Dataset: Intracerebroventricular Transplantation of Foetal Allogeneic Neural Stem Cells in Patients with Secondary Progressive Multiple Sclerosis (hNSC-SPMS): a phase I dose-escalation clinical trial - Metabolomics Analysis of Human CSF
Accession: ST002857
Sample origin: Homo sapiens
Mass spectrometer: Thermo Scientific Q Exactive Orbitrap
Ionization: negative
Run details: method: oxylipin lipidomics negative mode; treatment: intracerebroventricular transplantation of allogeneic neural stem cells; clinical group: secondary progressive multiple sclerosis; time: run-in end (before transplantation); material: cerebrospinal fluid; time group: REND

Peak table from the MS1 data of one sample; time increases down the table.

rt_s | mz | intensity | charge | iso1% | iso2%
260 | 463.0591 | 1.1e5 | 1 | 36 | 22
260 | 313.6573 | 6.6e4 | - | - | -
260 | 459.0070 | 6.0e4 | 1 | 26 | -
260 | 312.4966 | 3.9e4 | - | - | -
260 | 437.0247 | 3.7e4 | - | - | -
260 | 428.3012 | 3.2e4 | - | - | -
260 | 417.1253 | 1.9e4 | - | - | -
261 | 517.0460 | 5.5e4 | 1 | 38 | 53
261 | 527.0753 | 2.4e4 | - | - | -
261 | 456.3445 | 2.3e4 | - | - | -
261 | 409.2725 | 1.1e5 | 1 | 20 | 25
261 | 299.2586 | 3.8e4 | - | - | -
261 | 291.1606 | 3.5e4 | - | - | -
261 | 318.9799 | 2.5e4 | - | - | -
262 | 521.0824 | 1.8e5 | 1 | 45 | -
262 | 326.1874 | 3.5e4 | - | - | -
262 | 577.0671 | 2.8e4 | - | - | -
262 | 275.1143 | 1.9e4 | - | - | -
262 | 585.0987 | 6.3e4 | 1 | 56 | -
262 | 226.9865 | 5.9e4 | - | - | -
262 | 575.0699 | 5.1e4 | - | - | -
262 | 449.0610 | 3.5e4 | - | - | -
262 | 367.0138 | 3.4e4 | - | - | -
262 | 302.0226 | 2.6e4 | - | - | -
262 | 435.2960 | 2.4e4 | - | - | -
262 | 407.2569 | 1.2e5 | 1 | 22 | -
263 | 437.0790 | 3.3e4 | - | - | -
263 | 193.0350 | 1.4e5 | - | - | -
263 | 378.2762 | 7.5e4 | - | - | -
264 | 165.8154 | 2.7e5 | - | - | -
264 | 166.2619 | 2.6e5 | - | - | -
264 | 166.8108 | 2.0e5 | - | - | -
264 | 168.0187 | 1.7e5 | - | - | -
264 | 632.0355 | 1.4e5 | 1 | 65 | -
264 | 179.0190 | 1.3e5 | - | - | -
264 | 212.0451 | 1.2e5 | - | - | -
264 | 409.0216 | 1.0e5 | - | - | -
264 | 730.1791 | 7.8e4 | - | - | -
264 | 213.0424 | 6.6e4 | - | - | -
264 | 132.9740 | 5.7e4 | - | - | -
264 | 428.0694 | 4.0e4 | - | - | -
264 | 147.0292 | 2.8e5 | - | - | -
264 | 153.0019 | 2.5e5 | - | - | -
264 | 224.0313 | 1.7e5 | - | - | -
264 | 152.9670 | 1.7e5 | - | - | -
264 | 136.9720 | 1.3e5 | - | - | -
264 | 477.1288 | 1.3e5 | 1 | 42 | -
264 | 151.9872 | 1.2e5 | - | - | -
264 | 233.0278 | 9.9e4 | - | - | -
264 | 150.8109 | 9.4e4 | - | - | -
264 | 248.9602 | 8.5e4 | - | - | -
264 | 166.7748 | 8.5e4 | - | - | -
264 | 208.7505 | 6.3e4 | - | - | -
264 | 165.5561 | 6.2e4 | - | - | -
264 | 213.0248 | 6.0e4 | - | - | -
264 | 301.0054 | 1.5e5 | - | - | -
264 | 358.9931 | 1.1e5 | - | - | -
264 | 455.0719 | 9.4e4 | - | - | -
264 | 195.0143 | 8.9e4 | - | - | -
264 | 393.1049 | 7.7e4 | - | - | -
264 | 153.1022 | 6.0e4 | - | - | -
265 | 427.0672 | 1.9e5 | - | - | -
265 | 103.0386 | 1.4e5 | - | - | -
265 | 505.0515 | 9.7e4 | - | - | -
265 | 422.0481 | 9.5e4 | - | - | -
265 | 126.0547 | 9.4e4 | - | - | -
265 | 132.9759 | 9.2e4 | - | - | -
265 | 523.0801 | 5.8e4 | - | - | -
265 | 422.1903 | 1.4e5 | - | - | -
265 | 487.0213 | 6.1e4 | - | - | -
265 | 221.1541 | 2.4e5 | - | - | -
265 | 159.8927 | 6.0e4 | - | - | -
265 | 451.0224 | 4.6e4 | - | - | -
265 | 532.0194 | 4.2e4 | - | - | -
265 | 125.0343 | 2.7e4 | - | - | -
266 | 327.2540 | 2.8e5 | 1 | 21 | -
266 | 377.2728 | 2.3e5 | - | - | -
266 | 250.1447 | 1.3e5 | - | - | -
266 | 583.1385 | 7.2e4 | - | - | -
266 | 213.1490 | 6.8e4 | - | - | -
266 | 349.2360 | 5.2e4 | - | - | -
266 | 376.0416 | 1.8e5 | - | - | -
266 | 240.0636 | 9.0e4 | - | - | -
266 | 582.1410 | 8.1e4 | - | - | -
266 | 185.1175 | 6.3e4 | - | - | -
266 | 594.1228 | 5.5e4 | - | - | -
266 | 218.9818 | 5.3e4 | - | - | -
266 | 156.8939 | 5.3e4 | - | - | -
266 | 146.9224 | 4.5e4 | - | - | -
266 | 138.0548 | 3.4e4 | - | - | -
266 | 498.0928 | 3.2e4 | - | - | -
266 | 199.0968 | 2.5e4 | - | - | -
266 | 635.0366 | 1.1e5 | - | - | -
266 | 241.1806 | 6.0e4 | - | - | -
266 | 166.0862 | 4.8e4 | - | - | -
266 | 411.1578 | 4.2e4 | - | - | -
266 | 128.0340 | 3.9e4 | - | - | -
266 | 499.0720 | 3.5e4 | - | - | -
266 | 151.0866 | 2.9e4 | - | - | -
266 | 645.0657 | 2.2e5 | 1 | 50 | 37
266 | 150.0662 | 8.7e4 | - | - | -
266 | 637.0343 | 7.7e4 | - | - | -
266 | 636.0371 | 7.3e4 | - | - | -
266 | 121.0394 | 4.2e4 | - | - | -
266 | 223.3748 | 2.5e4 | - | - | -
266 | 571.1116 | 2.3e4 | - | - | -
266 | 158.8922 | 2.3e4 | - | - | -
267 | 376.0238 | 1.6e5 | - | - | -
267 | 271.2278 | 7.9e4 | - | - | -
267 | 143.0451 | 5.5e4 | - | - | -
267 | 499.0900 | 4.1e4 | - | - | -
267 | 227.1648 | 3.2e4 | - | - | -
267 | 399.2745 | 2.2e4 | - | - | -
267 | 583.4325 | 1.1e5 | - | - | -
267 | 142.0497 | 2.8e4 | - | - | -
267 | 171.0265 | 8.0e4 | - | - | -
267 | 469.0438 | 7.8e4 | - | - | -
267 | 593.0387 | 6.8e4 | - | - | -
267 | 314.1679 | 4.3e4 | - | - | -
268 | 452.0719 | 1.9e5 | 1 | 45 | 34
268 | 762.1504 | 1.3e5 | 1 | 59 | -
268 | 527.0199 | 1.2e5 | - | - | -
268 | 363.0421 | 1.0e5 | - | - | -
268 | 390.2661 | 7.6e4 | - | - | -
268 | 473.0292 | 6.5e4 | - | - | -
268 | 388.8664 | 5.1e4 | - | - | -
268 | 474.0938 | 5.0e4 | - | - | -
268 | 282.9800 | 4.6e4 | - | - | -
268 | 502.0520 | 4.1e4 | - | - | -
268 | 302.0049 | 3.2e4 | - | - | -
268 | 490.9995 | 2.9e5 | - | - | -
268 | 418.9582 | 2.8e5 | 1 | 28 | 23
268 | 453.0369 | 2.4e5 | - | - | -
268 | 503.0689 | 2.4e5 | 1 | 33 | -
268 | 232.9243 | 2.2e5 | - | - | -
268 | 477.0929 | 2.0e5 | 1 | 33 | -
268 | 226.9863 | 1.8e5 | - | - | -
268 | 465.0922 | 1.8e5 | 1 | 37 | -
268 | 539.0936 | 1.7e5 | 1 | 39 | -
268 | 274.9715 | 1.6e5 | - | - | -
268 | 360.0830 | 1.5e5 | - | - | -
268 | 761.1505 | 1.5e5 | - | - | -
268 | 465.0549 | 1.3e5 | 1 | 47 | -
268 | 305.9637 | 1.1e5 | - | - | -
268 | 491.0894 | 1.0e5 | - | - | -
268 | 361.0808 | 1.0e5 | - | - | -
268 | 717.1058 | 9.0e4 | - | - | -
268 | 641.1083 | 8.0e4 | - | - | -
268 | 634.0148 | 7.8e4 | - | - | -
268 | 389.2880 | 7.1e4 | - | - | -
268 | 667.0474 | 6.2e4 | - | - | -
268 | 145.0494 | 6.0e4 | - | - | -
268 | 491.1074 | 5.8e4 | - | - | -
268 | 507.1036 | 5.8e4 | - | - | -
268 | 233.9238 | 5.7e4 | - | - | -
268 | 655.0680 | 4.8e4 | - | - | -
268 | 473.1088 | 4.3e4 | - | - | -
268 | 160.9728 | 3.5e4 | - | - | -
268 | 102.7793 | 3.5e4 | - | - | -
268 | 161.0445 | 2.8e4 | - | - | -
268 | 279.1636 | 2.8e5 | 1 | 17 | -
268 | 347.0113 | 2.6e5 | - | - | -
268 | 582.0490 | 2.3e5 | - | - | -
268 | 208.9750 | 2.0e5 | - | - | -
268 | 313.1645 | 1.9e5 | - | - | -
268 | 689.1109 | 1.9e5 | 1 | 44 | 42
268 | 491.9988 | 1.9e5 | - | - | -
268 | 350.9705 | 1.7e5 | 1 | 25 | -
268 | 301.0056 | 1.6e5 | - | - | -
268 | 583.0471 | 1.5e5 | - | - | -
268 | 507.1389 | 1.5e5 | 1 | 30 | -
268 | 492.9972 | 1.3e5 | 1 | 46 | -
268 | 417.0705 | 1.1e5 | - | - | -
268 | 525.0390 | 1.1e5 | - | - | -
268 | 283.9944 | 9.6e4 | - | - | -
268 | 306.9612 | 8.8e4 | - | - | -
268 | 266.9634 | 8.4e4 | - | - | -
268 | 102.9554 | 8.4e4 | - | - | -
268 | 483.0591 | 8.2e4 | - | - | -
268 | 505.1245 | 7.4e4 | - | - | -
268 | 302.9850 | 7.3e4 | - | - | -
268 | 287.0443 | 7.3e4 | - | - | -
268 | 128.9582 | 6.9e4 | - | - | -
268 | 535.1336 | 5.7e4 | - | - | -
268 | 530.0033 | 5.7e4 | - | - | -
268 | 489.1094 | 5.4e4 | - | - | -
268 | 503.0484 | 5.3e4 | - | - | -
268 | 369.1269 | 5.1e4 | - | - | -
268 | 584.4355 | 4.6e4 | - | - | -
268 | 719.1038 | 4.4e4 | - | - | -
268 | 185.0421 | 4.4e4 | - | - | -
268 | 167.0815 | 3.9e4 | - | - | -
268 | 131.0337 | 3.6e4 | - | - | -
268 | 570.0683 | 3.5e4 | - | - | -
268 | 173.0809 | 3.2e4 | - | - | -
268 | 154.9462 | 3.1e4 | - | - | -
269 | 701.2521 | 2.1e5 | 1 | 54 | 36
269 | 501.0511 | 1.4e5 | - | - | -
269 | 487.0537 | 1.2e5 | - | - | -
269 | 180.9723 | 1.1e5 | - | - | -
